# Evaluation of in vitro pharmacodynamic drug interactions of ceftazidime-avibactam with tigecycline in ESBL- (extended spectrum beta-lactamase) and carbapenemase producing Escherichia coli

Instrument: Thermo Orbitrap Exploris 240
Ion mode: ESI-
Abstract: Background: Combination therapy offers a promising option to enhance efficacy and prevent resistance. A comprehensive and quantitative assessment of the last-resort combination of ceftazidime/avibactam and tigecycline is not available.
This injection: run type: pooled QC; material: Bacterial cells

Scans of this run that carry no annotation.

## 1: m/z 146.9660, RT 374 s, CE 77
61.988 [1000]
45.994 [35]

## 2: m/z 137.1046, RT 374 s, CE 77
137.105 [1000]
94.981 [14]
59.921 [12]

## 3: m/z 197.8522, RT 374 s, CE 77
61.988 [1000]
45.994 [36]
197.852 [27]

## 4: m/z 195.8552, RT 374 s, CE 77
61.988 [1000]
195.855 [35]
75.876 [27]
108.884 [24]
52.971 [22]

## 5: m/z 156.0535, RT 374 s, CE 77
49.995 [1000]
48.000 [101]
156.053 [53]
54.047 [34]

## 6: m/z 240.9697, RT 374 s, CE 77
59.014 [1000]
61.989 [141]
164.939 [88]
68.882 [73]

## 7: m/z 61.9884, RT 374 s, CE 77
61.988 [1000]
45.994 [68]

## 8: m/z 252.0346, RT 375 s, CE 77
154.058 [1000]
138.568 [515]
58.100 [477]
54.267 [476]
52.597 [472]
180.955 [464]
103.804 [462]
191.136 [446]
128.283 [409]

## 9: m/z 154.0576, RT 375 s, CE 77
47.999 [1000]
154.058 [48]
105.051 [23]

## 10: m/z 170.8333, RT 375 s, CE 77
170.833 [1000]
111.395 [21]
61.439 [21]

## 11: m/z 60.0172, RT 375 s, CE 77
60.017 [1000]

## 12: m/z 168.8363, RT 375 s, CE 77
168.836 [1000]
105.702 [35]
96.415 [35]
54.795 [32]
67.805 [31]
75.523 [29]
80.387 [29]
59.863 [28]
41.795 [28]
56.329 [27]

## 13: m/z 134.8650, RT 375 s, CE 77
134.865 [1000]
94.964 [23]

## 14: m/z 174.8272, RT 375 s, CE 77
174.829 [1000]
70.215 [64]
43.418 [63]
73.215 [61]
94.077 [61]
77.873 [59]
68.468 [56]

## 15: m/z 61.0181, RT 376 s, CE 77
61.018 [1000]

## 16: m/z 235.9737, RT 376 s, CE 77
59.014 [1000]
154.058 [596]
154.903 [69]
120.092 [67]
129.911 [66]
105.050 [62]
141.046 [57]

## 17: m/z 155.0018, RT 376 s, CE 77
48.999 [1000]
49.995 [268]
47.999 [235]
43.908 [162]
124.040 [153]

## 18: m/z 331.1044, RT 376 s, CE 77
154.058 [1000]
112.514 [132]
278.408 [123]
233.728 [122]
94.471 [116]
96.592 [107]
172.556 [107]

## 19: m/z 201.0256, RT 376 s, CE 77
59.014 [1000]
157.036 [71]
201.025 [65]

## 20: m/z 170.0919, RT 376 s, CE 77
153.065 [1000]
170.092 [720]
72.009 [464]
63.994 [114]
64.066 [106]

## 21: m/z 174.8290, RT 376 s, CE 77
174.828 [1000]
51.028 [61]
90.048 [59]
74.963 [54]

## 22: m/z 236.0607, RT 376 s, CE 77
59.014 [1000]
154.057 [664]
160.080 [74]
141.836 [65]

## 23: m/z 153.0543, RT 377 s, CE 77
48.000 [1000]
46.996 [147]
44.901 [27]
65.936 [26]

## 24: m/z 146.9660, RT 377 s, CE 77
61.988 [1000]
45.994 [38]

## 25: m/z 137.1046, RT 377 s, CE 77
137.105 [1000]
114.903 [12]

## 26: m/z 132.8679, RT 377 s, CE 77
132.868 [1000]
40.791 [21]
107.683 [18]
43.177 [18]

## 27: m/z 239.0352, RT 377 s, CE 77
61.988 [1000]
56.890 [45]
93.956 [41]
176.151 [36]

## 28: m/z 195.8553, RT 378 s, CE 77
61.988 [1000]
45.994 [50]
93.771 [25]
195.855 [24]
82.719 [24]
82.429 [24]
83.541 [23]
87.535 [21]

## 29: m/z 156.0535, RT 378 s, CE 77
49.995 [1000]
48.000 [77]
156.053 [37]
75.339 [30]
92.347 [29]

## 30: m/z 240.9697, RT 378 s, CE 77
59.014 [1000]
61.989 [93]
187.093 [82]
226.247 [73]
238.838 [69]
